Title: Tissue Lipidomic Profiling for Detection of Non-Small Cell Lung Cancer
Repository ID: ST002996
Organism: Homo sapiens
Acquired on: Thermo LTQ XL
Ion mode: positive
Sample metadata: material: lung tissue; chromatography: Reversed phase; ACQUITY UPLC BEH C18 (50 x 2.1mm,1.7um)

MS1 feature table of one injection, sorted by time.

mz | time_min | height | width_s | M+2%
590.381 | 1.45 | 4.7e6 | 17 | -
316.321 | 1.45 | 1.6e6 | 10 | -
824.556 | 1.45 | 1.0e6 | 26 | -
694.393 | 1.45 | 8.8e5 | 6 | -
545.402 | 1.45 | 8.4e5 | 5 | -
388.393 | 1.45 | 7.0e5 | 7 | -
537.535 | 1.47 | 7.7e6 | 10 | -
530.405 | 1.47 | 6.9e6 | 11 | -
608.392 | 1.47 | 6.8e6 | 52 | -
614.381 | 1.47 | 4.5e6 | 15 | -
297.290 | 1.47 | 4.1e6 | 9 | -
596.355 | 1.47 | 3.6e6 | 10 | -
460.414 | 1.47 | 2.3e6 | 11 | -
626.403 | 1.47 | 1.8e6 | 11 | -
271.318 | 1.47 | 1.4e6 | 14 | -
421.271 | 1.47 | 1.3e6 | 14 | -
408.368 | 1.47 | 9.2e5 | 14 | -
602.381 | 1.49 | 8.1e6 | 17 | -
646.443 | 1.49 | 5.4e6 | 15 | 25
314.341 | 1.49 | 4.3e6 | 18 | -
658.443 | 1.49 | 3.1e6 | 18 | -
452.313 | 1.49 | 2.2e6 | 10 | -
376.318 | 1.49 | 2.1e6 | 19 | -
670.407 | 1.49 | 1.6e6 | 31 | -
457.350 | 1.49 | 1.5e6 | 13 | -
800.469 | 1.49 | 1.3e6 | 38 | -
472.399 | 1.51 | 6.0e6 | 12 | -
702.468 | 1.51 | 5.4e6 | 15 | -
634.443 | 1.51 | 4.7e6 | 18 | -
712.454 | 1.51 | 3.2e6 | 17 | -
844.495 | 1.51 | 3.2e6 | 38 | -
642.376 | 1.51 | 3.1e6 | 13 | -
463.364 | 1.51 | 3.0e6 | 12 | -
592.397 | 1.51 | 2.7e6 | 29 | -
1047.734 | 1.51 | 2.7e6 | 8 | -
378.347 | 1.51 | 1.7e6 | 15 | -
561.535 | 1.51 | 1.5e6 | 11 | -
501.375 | 1.51 | 1.3e6 | 12 | -
104.107 | 1.51 | 1.2e6 | 26 | -
427.390 | 1.51 | 8.7e5 | 6 | -
270.315 | 1.53 | 8.3e6 | 14 | -
672.459 | 1.53 | 6.3e6 | 17 | -
718.464 | 1.53 | 4.6e6 | 41 | -
842.516 | 1.53 | 3.9e6 | 29 | -
726.469 | 1.53 | 2.5e6 | 13 | -
546.353 | 1.53 | 2.5e6 | 14 | -
1005.686 | 1.53 | 1.9e6 | 8 | -
774.490 | 1.53 | 1.7e6 | 48 | -
750.490 | 1.53 | 1.0e6 | 17 | -
272.258 | 1.53 | 8.0e5 | 15 | -
392.363 | 1.53 | 7.3e5 | 17 | -
668.391 | 1.57 | 2.1e6 | 12 | -
282.258 | 1.57 | 1.7e6 | 14 | -
498.415 | 1.57 | 1.6e6 | 11 | -
550.386 | 1.57 | 1.5e6 | 14 | -
863.509 | 1.57 | 1.1e6 | 57 | -
270.243 | 1.57 | 8.8e5 | 61 | -
700.417 | 1.57 | 7.9e5 | 13 | -
128.071 | 1.57 | 7.7e5 | 155 | -
822.547 | 1.60 | 5.2e6 | 20 | -
670.443 | 1.60 | 4.8e6 | 11 | -
442.388 | 1.60 | 3.8e6 | 12 | -
247.242 | 1.60 | 3.7e6 | 15 | -
649.426 | 1.60 | 3.6e6 | 36 | -
963.640 | 1.60 | 2.9e6 | 11 | -
304.261 | 1.60 | 2.6e6 | 11 | -
506.420 | 1.60 | 2.3e6 | 14 | -
802.521 | 1.60 | 2.1e6 | 59 | -
636.459 | 1.60 | 2.1e6 | 15 | -
684.423 | 1.60 | 1.8e6 | 17 | -
344.261 | 1.60 | 1.8e6 | 6 | -
508.339 | 1.60 | 1.7e6 | 18 | -
640.397 | 1.60 | 1.6e6 | 14 | -
408.308 | 1.60 | 1.5e6 | 14 | -
212.201 | 1.60 | 1.3e6 | 20 | -
734.494 | 1.60 | 1.2e6 | 24 | -
405.420 | 1.60 | 9.5e5 | 8 | -
623.452 | 1.60 | 9.2e5 | 11 | -
482.287 | 1.60 | 7.7e5 | 7 | -
864.557 | 1.63 | 5.2e6 | 50 | -
406.379 | 1.63 | 4.4e6 | 49 | -
845.535 | 1.63 | 3.7e6 | 33 | -
282.266 | 1.63 | 2.6e6 | 10 | -
820.533 | 1.63 | 2.3e6 | 52 | -
660.458 | 1.63 | 1.7e6 | 12 | -
744.480 | 1.63 | 1.7e6 | 19 | -
612.366 | 1.63 | 1.6e6 | 10 | -
366.231 | 1.63 | 1.3e6 | 17 | -
240.232 | 1.63 | 1.3e6 | 8 | -
705.486 | 1.63 | 9.3e5 | 7 | -
384.394 | 1.63 | 9.2e5 | 24 | -
357.355 | 1.63 | 8.0e5 | 13 | -
628.397 | 1.65 | 6.1e6 | 20 | -
684.459 | 1.65 | 5.2e6 | 10 | -
496.356 | 1.65 | 5.0e6 | 11 | -
462.394 | 1.65 | 4.2e6 | 13 | -
694.464 | 1.65 | 3.5e6 | 11 | -
732.480 | 1.65 | 3.2e6 | 21 | -
862.505 | 1.65 | 2.6e6 | 55 | -
674.472 | 1.65 | 1.8e6 | 10 | -
662.474 | 1.65 | 1.7e6 | 11 | -
566.346 | 1.65 | 1.7e6 | 44 | -
1000.559 | 1.65 | 1.5e6 | 26 | -
504.306 | 1.65 | 1.3e6 | 10 | -
457.277 | 1.65 | 1.2e6 | 23 | -
760.511 | 1.65 | 1.2e6 | 39 | -
226.216 | 1.65 | 1.2e6 | 14 | -
282.409 | 1.65 | 1.1e6 | 13 | -
618.412 | 1.65 | 8.9e5 | 24 | -
914.573 | 1.65 | 8.5e5 | 75 | -
842.479 | 1.65 | 7.3e5 | 23 | -
802.485 | 1.67 | 4.6e6 | 35 | -
826.521 | 1.67 | 3.2e6 | 35 | -
630.412 | 1.67 | 3.1e6 | 16 | -
868.532 | 1.67 | 2.0e6 | 50 | -
198.185 | 1.67 | 1.0e6 | 19 | -
827.488 | 1.67 | 9.4e5 | 18 | -
900.523 | 1.67 | 8.8e5 | 40 | -
521.397 | 1.67 | 8.7e5 | 17 | -
892.517 | 1.67 | 8.5e5 | 20 | -
729.487 | 1.67 | 7.6e5 | 8 | -
742.500 | 1.67 | 7.1e5 | 6 | -
820.495 | 1.69 | 7.8e6 | 34 | 18
904.553 | 1.69 | 5.9e6 | 75 | -
228.196 | 1.69 | 5.1e6 | 23 | -
828.500 | 1.69 | 3.9e6 | 66 | -
658.408 | 1.69 | 2.0e6 | 30 | -
845.498 | 1.69 | 1.5e6 | 48 | -
532.436 | 1.69 | 9.6e5 | 12 | -
930.567 | 1.69 | 8.9e5 | 53 | -
918.533 | 1.69 | 8.0e5 | 30 | -
622.371 | 1.71 | 3.4e6 | 14 | -
847.514 | 1.71 | 2.4e6 | 70 | -
654.413 | 1.71 | 2.2e6 | 26 | -
805.504 | 1.71 | 1.7e6 | 48 | -
746.495 | 1.71 | 1.6e6 | 25 | -
924.577 | 1.71 | 1.4e6 | 39 | -
908.511 | 1.71 | 1.3e6 | 27 | -
805.449 | 1.71 | 8.6e5 | 5 | -
1001.563 | 1.71 | 8.5e5 | 20 | -
664.454 | 1.73 | 8.7e6 | 17 | -
296.294 | 1.73 | 2.8e6 | 19 | -
938.559 | 1.73 | 2.1e6 | 25 | -
550.350 | 1.73 | 2.1e6 | 19 | -
826.485 | 1.73 | 1.9e6 | 38 | -
398.435 | 1.73 | 1.4e6 | 11 | -
940.573 | 1.73 | 1.1e6 | 23 | -
633.395 | 1.73 | 1.0e6 | 23 | -
710.436 | 1.73 | 1.0e6 | 14 | -
848.562 | 1.75 | 6.5e6 | 82 | -
686.474 | 1.75 | 2.7e6 | 12 | -
698.475 | 1.75 | 2.0e6 | 20 | -
829.504 | 1.75 | 2.0e6 | 59 | -
920.548 | 1.75 | 1.9e6 | 65 | -
244.190 | 1.75 | 1.0e6 | 12 | -
482.407 | 1.75 | 9.4e5 | 12 | -
529.530 | 1.75 | 7.6e5 | 9 | -
787.495 | 1.77 | 1.5e6 | 46 | -
270.279 | 1.77 | 1.5e6 | 11 | -
554.345 | 1.77 | 1.2e6 | 17 | -
439.318 | 1.77 | 9.3e5 | 10 | -
366.300 | 1.77 | 6.8e5 | 9 | -
642.412 | 1.80 | 5.5e6 | 13 | -
784.475 | 1.80 | 2.4e6 | 25 | -
308.295 | 1.80 | 2.2e6 | 16 | -
923.568 | 1.80 | 1.9e6 | 53 | -
712.491 | 1.80 | 1.7e6 | 22 | -
538.387 | 1.80 | 1.5e6 | 14 | -
340.394 | 1.80 | 1.2e6 | 11 | -
821.536 | 1.80 | 1.1e6 | 50 | -
354.409 | 1.80 | 9.6e5 | 11 | -
747.499 | 1.80 | 8.8e5 | 20 | -
576.366 | 1.80 | 7.4e5 | 13 | -
688.369 | 1.84 | 5.0e6 | 11 | -
608.428 | 1.84 | 4.9e6 | 18 | -
804.500 | 1.84 | 3.6e6 | 55 | -
419.352 | 1.84 | 1.3e6 | 11 | -
715.538 | 1.84 | 1.1e6 | 11 | -
939.563 | 1.84 | 1.1e6 | 27 | -
536.407 | 1.84 | 7.9e5 | 10 | -
666.462 | 1.84 | 7.6e5 | 16 | -
646.407 | 1.87 | 4.3e6 | 20 | -
690.469 | 1.87 | 4.1e6 | 14 | -
855.557 | 1.87 | 3.5e6 | 56 | -
810.490 | 1.87 | 2.4e6 | 53 | -
668.428 | 1.87 | 2.1e6 | 18 | -
703.538 | 1.87 | 2.1e6 | 14 | -
488.311 | 1.87 | 1.4e6 | 11 | -
896.511 | 1.87 | 1.1e6 | 30 | -
492.344 | 1.87 | 9.6e5 | 9 | -
818.516 | 1.87 | 7.2e5 | 23 | -
334.310 | 1.89 | 6.5e6 | 16 | -
922.564 | 1.89 | 4.0e6 | 36 | -
758.495 | 1.89 | 2.1e6 | 23 | -
582.383 | 1.89 | 2.1e6 | 24 | -
850.516 | 1.89 | 1.4e6 | 12 | -
621.770 | 1.89 | 7.4e5 | 9 | -
622.439 | 1.89 | 7.3e5 | 9 | -
704.485 | 1.91 | 2.5e6 | 23 | -
707.468 | 1.91 | 9.7e5 | 40 | -
